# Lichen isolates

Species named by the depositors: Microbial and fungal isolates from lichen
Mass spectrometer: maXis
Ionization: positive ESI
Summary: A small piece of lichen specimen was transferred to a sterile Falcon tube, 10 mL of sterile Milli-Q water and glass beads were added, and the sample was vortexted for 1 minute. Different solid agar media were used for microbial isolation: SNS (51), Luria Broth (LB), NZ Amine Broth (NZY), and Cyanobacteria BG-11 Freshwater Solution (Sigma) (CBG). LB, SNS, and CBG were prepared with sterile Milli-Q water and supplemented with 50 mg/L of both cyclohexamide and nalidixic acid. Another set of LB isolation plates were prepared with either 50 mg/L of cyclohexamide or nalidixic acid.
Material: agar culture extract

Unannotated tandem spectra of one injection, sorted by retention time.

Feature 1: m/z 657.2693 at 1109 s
ABUNDANT [>30%]:
625.2657 / 510.2556 / 613.3028 / 537.2468 / 509.2466 / 626.2655 / 511.2667 / 508.2436 / 553.2842 / 614.2999
LESS ABUNDANT [5-30%]:
581.2745 / 555.2510 / 496.2399 / 505.2307

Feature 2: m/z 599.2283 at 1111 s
ABUNDANT [>30%]:
512.2477 / 597.4899 / 539.2278 / 513.2232 / 254.1534 / 452.2085 / 293.2002 / 300.2044 / 583.4200 / 514.2520 / 596.5097 / 265.9613 / 567.2057 / 119.0839

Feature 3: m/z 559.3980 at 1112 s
ABUNDANT [>30%]:
557.4257 / 512.2977 / 269.0966 / 281.2428 / 548.1328 / 397.0718 / 538.4738 / 465.7557 / 556.3518 / 356.9398 / 539.5828 / 401.2193 / 340.9899 / 388.9553

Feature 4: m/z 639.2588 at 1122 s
ABUNDANT [>30%]:
535.2722 / 579.2610 / 503.2395 / 580.2542 / 552.2689 / 536.2747 / 451.2119 / 465.2290 / 637.2518 / 553.2693 / 550.2292 / 523.2476 / 504.2483 / 595.2775

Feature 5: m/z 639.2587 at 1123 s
ABUNDANT [>30%]:
552.2716 / 535.2668 / 503.2414 / 465.2237 / 553.2709 / 579.2526
LESS ABUNDANT [5-30%]:
466.2303 / 421.2357 / 508.2706 / 507.2672 / 422.2473 / 537.2482 / 451.2086 / 492.2128

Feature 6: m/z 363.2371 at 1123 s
ABUNDANT [>30%]:
361.2513 / 361.3033 / 169.1105 / 269.0631 / 226.9513 / 139.0019 / 260.7153 / 282.1005 / 240.0434 / 251.1200 / 344.9958 / 361.1666 / 361.1401 / 158.0035

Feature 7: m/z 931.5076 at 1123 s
ABUNDANT [>30%]:
681.3569 / 653.3085 / 347.1025 / 245.2116 / 654.3157 / 769.4952 / 900.5729 / 680.3647 / 235.1622 / 732.1352 / 499.3681 / 653.5084 / 262.2022 / 633.5646

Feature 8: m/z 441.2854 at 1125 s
ABUNDANT [>30%]:
173.0756 / 357.1532 / 315.1499 / 438.2803 / 293.1327 / 231.1172 / 168.1206 / 301.1562 / 215.0720 / 301.8440 / 385.1753 / 400.2699 / 422.3525 / 421.3632

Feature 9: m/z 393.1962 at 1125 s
ABUNDANT [>30%]:
150.0964 / 205.1593 / 391.2471 / 149.0278 / 390.4040 / 137.0494 / 223.0908 / 100.0725 / 141.1102 / 232.9758 / 171.1511 / 391.2775 / 377.2245 / 391.6516

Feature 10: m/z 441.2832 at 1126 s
ABUNDANT [>30%]:
421.3700 / 439.3735 / 439.3164 / 298.2868 / 315.1603 / 438.2032 / 387.3437 / 381.2801 / 402.1409 / 438.2990 / 208.8426 / 402.2287 / 439.2705 / 285.2122

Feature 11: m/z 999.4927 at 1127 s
ABUNDANT [>30%]:
931.5468 / 932.5432
LESS ABUNDANT [5-30%]:
681.3242 / 933.5450 / 653.3277 / 441.2794 / 646.2532 / 306.1690 / 409.2609 / 416.8050 / 997.1341 / 931.7640 / 683.3576 / 770.4944

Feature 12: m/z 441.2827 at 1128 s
ABUNDANT [>30%]:
438.4107 / 304.9722 / 327.8327 / 438.2493 / 392.2361 / 190.8971 / 253.1582 / 287.8673 / 337.2295 / 313.2059 / 421.3833 / 401.2812 / 372.3859 / 439.2765

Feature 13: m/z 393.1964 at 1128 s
ABUNDANT [>30%]:
391.2801 / 391.3191 / 184.9789 / 115.0548 / 391.1883 / 289.3551 / 157.1221 / 391.2223 / 284.8460 / 107.9641 / 226.9521 / 306.1865 / 369.7978 / 324.9345

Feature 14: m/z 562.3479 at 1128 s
ABUNDANT [>30%]:
559.3853 / 560.4042
LESS ABUNDANT [5-30%]:
559.8768 / 560.5122 / 157.1022 / 367.9323 / 226.9641 / 511.3117 / 506.4625 / 254.1409 / 531.4397 / 552.3022 / 406.9570 / 295.1908

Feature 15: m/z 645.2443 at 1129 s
ABUNDANT [>30%]:
642.4266 / 641.4286 / 641.9354 / 628.2486 / 643.6044 / 340.2287 / 540.8445 / 145.0984 / 140.0271 / 286.9251 / 572.5025 / 586.2471 / 441.2895 / 613.2383

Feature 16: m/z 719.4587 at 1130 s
ABUNDANT [>30%]:
717.5788 / 716.6581 / 441.2908 / 577.5170 / 292.1645 / 215.1393 / 578.5334 / 579.5445 / 362.9393 / 113.0584 / 129.9803 / 145.1056 / 247.2607 / 192.9122

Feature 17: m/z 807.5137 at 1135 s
ABUNDANT [>30%]:
662.9157 / 146.1162 / 333.0931 / 455.3160 / 265.9579 / 389.7560 / 743.1210 / 375.2898 / 649.3491 / 656.3112 / 291.2096 / 349.1792 / 634.5353 / 211.0035

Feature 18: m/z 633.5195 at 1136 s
ABUNDANT [>30%]:
631.4359
LESS ABUNDANT [5-30%]:
630.5219 / 631.9529 / 585.4380 / 173.0710 / 358.0002 / 505.3687 / 362.6550 / 165.0892 / 524.6873 / 630.5927 / 158.0962 / 210.9905 / 630.3020

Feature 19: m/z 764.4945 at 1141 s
ABUNDANT [>30%]:
184.0727 / 471.8277 / 762.7299 / 632.5098 / 708.6377 / 186.0822 / 297.2803 / 545.8936 / 129.9828 / 233.1831 / 705.4992 / 729.5922 / 329.2323 / 589.5303

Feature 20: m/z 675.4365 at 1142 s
ABUNDANT [>30%]:
672.5162 / 337.6819 / 655.5593 / 317.9607 / 261.0595 / 200.0289 / 660.4319 / 167.0283 / 426.9095 / 270.9996 / 232.9820 / 613.5358 / 173.0757 / 245.0653

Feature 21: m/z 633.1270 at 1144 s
ABUNDANT [>30%]:
631.4377
LESS ABUNDANT [5-30%]:
455.3050 / 195.8010 / 136.1192 / 630.5220 / 129.9895 / 362.9246 / 267.1798 / 351.0936 / 573.5942 / 611.4086 / 599.4102 / 199.0900 / 101.0567

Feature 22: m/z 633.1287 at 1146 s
ABUNDANT [>30%]:
631.4384
LESS ABUNDANT [5-30%]:
455.3175 / 631.5894 / 283.1986 / 347.1773 / 271.1703 / 313.2783 / 440.0921 / 244.1659 / 569.3072 / 573.7658 / 217.1039 / 224.0729 / 173.0759

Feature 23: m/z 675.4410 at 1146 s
ABUNDANT [>30%]:
673.4457 / 267.1863 / 520.8106 / 672.7865 / 314.2842 / 395.3914 / 341.3498 / 491.3376 / 579.5971 / 359.9994 / 338.1323 / 318.1244 / 502.4294 / 672.6286

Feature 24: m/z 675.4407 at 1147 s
ABUNDANT [>30%]:
673.4908 / 153.0469 / 229.0463 / 371.2451 / 604.9680 / 454.2078 / 484.4919 / 659.5066 / 379.2028 / 671.5460 / 140.9992 / 586.5319 / 618.4711 / 657.6984

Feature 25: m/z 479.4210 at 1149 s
ABUNDANT [>30%]:
461.4233 / 441.2868 / 125.1099 / 421.3600 / 442.3068 / 321.3304 / 422.3600 / 459.1290 / 90.0904 / 115.0609 / 293.3190 / 107.0249 / 141.1647 / 371.1569

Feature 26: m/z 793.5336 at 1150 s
ABUNDANT [>30%]:
791.6782 / 706.5081 / 315.1455 / 336.2827 / 123.1182 / 455.3048 / 184.9839 / 234.1807 / 479.4319 / 312.2864 / 379.2959 / 639.9087 / 791.7296 / 200.9731

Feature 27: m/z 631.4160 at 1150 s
ABUNDANT [>30%]:
629.3740 / 171.1461 / 629.4189 / 223.0702 / 628.8947 / 344.8963 / 629.5850 / 482.3476 / 519.0221 / 391.1205 / 494.3199 / 372.0927 / 531.5348 / 615.4850

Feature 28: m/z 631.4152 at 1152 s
ABUNDANT [>30%]:
629.5500 / 435.2822 / 180.0950 / 363.2883 / 229.0132 / 235.2082 / 346.0542 / 592.9702 / 589.3213 / 132.9815 / 455.3198 / 528.5652 / 587.4963 / 629.3987

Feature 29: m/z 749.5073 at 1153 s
ABUNDANT [>30%]:
604.5382 / 745.6552 / 272.8409 / 407.3014 / 240.9913 / 615.5046 / 205.1253 / 747.4402 / 357.1497 / 597.5836 / 293.1793 / 313.0043 / 584.8844 / 611.5704

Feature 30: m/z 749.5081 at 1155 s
ABUNDANT [>30%]:
746.5927 / 317.0529 / 134.9049 / 151.1518 / 709.3746 / 265.1079 / 335.1484 / 711.7339 / 184.0756 / 709.0496 / 107.9659 / 155.0553 / 321.1987 / 326.1655

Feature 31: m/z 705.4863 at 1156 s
ABUNDANT [>30%]:
702.4639 / 273.2258 / 184.0754 / 217.0940 / 393.2108 / 477.1163 / 492.3217 / 219.0633 / 275.1142 / 437.3362 / 335.9981 / 346.2099 / 365.1459 / 565.2963

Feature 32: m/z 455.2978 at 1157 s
ABUNDANT [>30%]:
371.1656 / 295.8643 / 244.2250 / 453.3492 / 210.0867 / 453.4187 / 452.2885 / 219.2078 / 315.1576 / 357.2703 / 438.0817 / 438.4109 / 366.7719 / 198.0690

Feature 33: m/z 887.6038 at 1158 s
ABUNDANT [>30%]:
455.3139 / 456.3202
LESS ABUNDANT [5-30%]:
748.5621 / 119.0859 / 237.2274 / 469.2987 / 225.1995 / 555.3553 / 381.1668 / 447.2190 / 226.9423 / 373.6730 / 465.3745 / 885.6168

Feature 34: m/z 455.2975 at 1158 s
ABUNDANT [>30%]:
305.1353 / 173.0797 / 129.9828 / 425.6814 / 156.9848 / 181.9377 / 191.9158 / 257.9657 / 371.1705 / 264.1984 / 334.0821 / 416.2237 / 424.2412 / 440.3261

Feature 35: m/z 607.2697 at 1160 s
ABUNDANT [>30%]:
173.0800 / 547.2714 / 174.0814 / 461.2289
LESS ABUNDANT [5-30%]:
578.2565 / 604.4141 / 605.4187 / 605.5046 / 473.2334 / 463.5584 / 508.5486 / 364.2453 / 515.8939 / 548.2769

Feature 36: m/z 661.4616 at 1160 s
ABUNDANT [>30%]:
495.2570 / 439.1999 / 659.5307 / 186.1282 / 395.2451 / 259.1722 / 607.3813 / 217.1175 / 256.1435 / 384.1454 / 643.5446 / 372.1588 / 434.2824 / 644.6407

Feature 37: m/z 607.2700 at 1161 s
ABUNDANT [>30%]:
547.2676 / 548.2704
LESS ABUNDANT [5-30%]:
173.0775 / 461.2354 / 549.2643 / 460.2179 / 575.2729 / 462.2339 / 487.2382 / 505.2278 / 604.4088 / 434.2626 / 579.2719 / 575.3347

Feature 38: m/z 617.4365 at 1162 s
ABUNDANT [>30%]:
615.4836 / 338.2709 / 217.1112 / 615.4329 / 560.5073 / 249.1923 / 554.8528 / 597.5005 / 531.3784 / 373.1687 / 610.9943 / 614.5516 / 158.9583 / 273.6962

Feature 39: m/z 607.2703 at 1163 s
ABUNDANT [>30%]:
547.2685 / 548.2732
LESS ABUNDANT [5-30%]:
461.2335 / 460.2252 / 173.0798 / 505.2246 / 549.2736 / 462.2302 / 487.2436 / 492.2491 / 506.2165 / 473.2339 / 520.2390 / 447.2163

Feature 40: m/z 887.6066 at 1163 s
ABUNDANT [>30%]:
455.3137 / 456.3195
LESS ABUNDANT [5-30%]:
884.8505 / 233.1220 / 419.1971 / 173.0775 / 409.2965 / 413.2725 / 457.3126 / 629.2740 / 389.9957 / 885.7194 / 720.2292 / 409.3851

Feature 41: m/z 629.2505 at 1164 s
ABUNDANT [>30%]:
455.3035 / 627.4163 / 173.0764 / 243.1656 / 313.2679 / 569.2623 / 187.0717 / 527.9850 / 627.6433 / 312.3009 / 341.2544 / 221.1572 / 594.2076 / 626.9205

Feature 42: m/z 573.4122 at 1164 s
ABUNDANT [>30%]:
173.0760 / 303.2156 / 133.9820 / 321.1345 / 265.9613 / 421.2334 / 540.8639 / 501.4442 / 507.2551 / 518.4924 / 450.2678 / 353.1405 / 357.3459 / 528.8773

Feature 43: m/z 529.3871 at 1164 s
ABUNDANT [>30%]:
527.3682 / 217.1063 / 267.0661 / 422.9550 / 484.2210 / 527.8525 / 480.9417 / 219.1372 / 153.9718 / 295.2213 / 357.1653 / 185.0139 / 425.4392 / 347.2480

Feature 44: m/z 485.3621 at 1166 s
ABUNDANT [>30%]:
483.3059 / 384.4691 / 483.3440 / 376.7148 / 322.3342 / 441.3329 / 84.8985 / 265.9610 / 424.0317 / 76.0769 / 453.4362 / 173.0758 / 199.1545 / 272.2857

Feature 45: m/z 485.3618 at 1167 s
ABUNDANT [>30%]:
483.3039 / 167.1801 / 440.7683 / 266.9388 / 273.9334 / 464.8401 / 92.9523 / 151.9653 / 197.9736 / 216.9209 / 465.6730 / 483.7910 / 301.1115 / 371.1568

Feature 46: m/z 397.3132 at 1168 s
ABUNDANT [>30%]:
395.2176 / 357.1418 / 196.0739 / 394.1998 / 344.4012 / 375.1633 / 180.9696 / 264.1948 / 312.9128 / 319.0158 / 358.3280 / 173.1019 / 202.1769 / 376.3671

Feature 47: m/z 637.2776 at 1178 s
ABUNDANT [>30%]:
545.2540 / 573.2409 / 633.4181 / 563.2609 / 633.5398 / 546.2560 / 634.4535 / 605.2710 / 574.2360 / 609.3929 / 635.5739 / 487.2367 / 535.2621 / 634.5425

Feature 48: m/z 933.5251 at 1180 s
ABUNDANT [>30%]:
771.5116 / 655.3254 / 681.3514 / 682.3586 / 310.2538 / 173.1284 / 175.1509 / 501.3955 / 233.0798 / 418.1999 / 660.3823 / 152.0834 / 497.3790 / 519.3179

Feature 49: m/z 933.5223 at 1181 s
ABUNDANT [>30%]:
681.3509 / 656.3345 / 682.3422 / 655.3316 / 771.4803 / 655.4307 / 772.4987 / 929.8117 / 931.7192 / 676.7484 / 810.9907 / 838.4091 / 269.2568 / 335.2661

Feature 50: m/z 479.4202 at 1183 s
ABUNDANT [>30%]:
461.4241 / 321.3295 / 462.4326 / 477.3230
LESS ABUNDANT [5-30%]:
413.2621 / 441.3188 / 320.3189 / 105.0574 / 418.9940 / 135.0070 / 157.1096 / 287.2798 / 374.2971 / 419.1977

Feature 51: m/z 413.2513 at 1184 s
ABUNDANT [>30%]:
301.1419 / 371.1652 / 411.3021 / 213.9385 / 130.1689 / 189.0165 / 389.1631 / 411.2535 / 302.9245 / 257.9785 / 160.0747 / 276.0496 / 301.9311 / 308.1606

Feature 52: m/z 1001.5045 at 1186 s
ABUNDANT [>30%]:
933.5525 / 934.5558
LESS ABUNDANT [5-30%]:
413.2647 / 932.4202 / 394.8737 / 226.9580 / 362.9212 / 546.4240 / 708.6431 / 572.5085 / 935.5692 / 999.8346 / 619.0912 / 781.5382

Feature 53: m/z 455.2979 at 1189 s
ABUNDANT [>30%]:
386.4622 / 452.8009 / 265.9654 / 398.3675 / 414.2685 / 263.1479 / 453.7713 / 175.0058 / 386.1844 / 280.1487 / 414.3415 / 452.3690 / 391.1876 / 102.1300

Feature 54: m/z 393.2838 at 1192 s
ABUNDANT [>30%]:
291.8746 / 318.9908 / 233.1127 / 54.0007 / 218.2391 / 239.9295 / 243.0721 / 278.9736 / 288.3530 / 303.3711 / 348.9222 / 336.0855 / 371.3409 / 311.1232

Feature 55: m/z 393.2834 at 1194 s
ABUNDANT [>30%]:
391.2208 / 364.1841 / 167.1389 / 327.9327 / 384.4298 / 106.9651 / 372.2504 / 391.3210 / 228.9589 / 319.8552 / 129.9871 / 391.2587

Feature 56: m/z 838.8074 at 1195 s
ABUNDANT [>30%]:
226.9510
LESS ABUNDANT [5-30%]:
566.8887 / 770.8444 / 227.9571 / 383.8953 / 158.9621 / 595.8768 / 510.7118 / 369.2037 / 173.0835 / 346.9767 / 409.2668 / 182.8783 / 634.8892

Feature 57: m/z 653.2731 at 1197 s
ABUNDANT [>30%]:
579.2572 / 580.2657 / 535.2562
LESS ABUNDANT [5-30%]:
503.2429 / 158.9644 / 265.9598 / 480.2493 / 536.2579 / 594.2769 / 562.2529 / 481.2606 / 203.9356 / 452.2081 / 466.2281

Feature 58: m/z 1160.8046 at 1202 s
ABUNDANT [>30%]:
591.4155 / 592.4171
LESS ABUNDANT [5-30%]:
593.4150 / 609.4286 / 594.4310 / 430.9106 / 226.9511 / 265.9545 / 1160.8210
LOW ABUNDANCE [<5%]:
432.9268 / 694.8750 / 420.3469 / 591.8513 / 357.1423

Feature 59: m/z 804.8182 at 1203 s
ABUNDANT [>30%]:
226.9500
LESS ABUNDANT [5-30%]:
158.9659 / 362.9276 / 430.9114 / 498.9013 / 601.2557 / 566.8891 / 227.9572 / 770.8527 / 432.9128 / 567.8879 / 363.9271 / 634.8701 / 669.2450

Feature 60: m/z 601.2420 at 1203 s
ABUNDANT [>30%]:
226.9521 / 362.9276 / 430.9139
LESS ABUNDANT [5-30%]:
158.9639 / 566.8876 / 498.9015 / 294.9456 / 432.9227 / 173.0751 / 214.9117 / 121.9505 / 223.1773 / 371.1638 / 72.9245

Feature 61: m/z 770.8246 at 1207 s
ABUNDANT [>30%]:
226.9511 / 430.9121 / 158.9651 / 498.9034
LESS ABUNDANT [5-30%]:
634.8706 / 566.8830 / 702.8726 / 499.9116 / 567.8900 / 227.9570 / 362.9207 / 151.1643 / 353.6531 / 363.9355
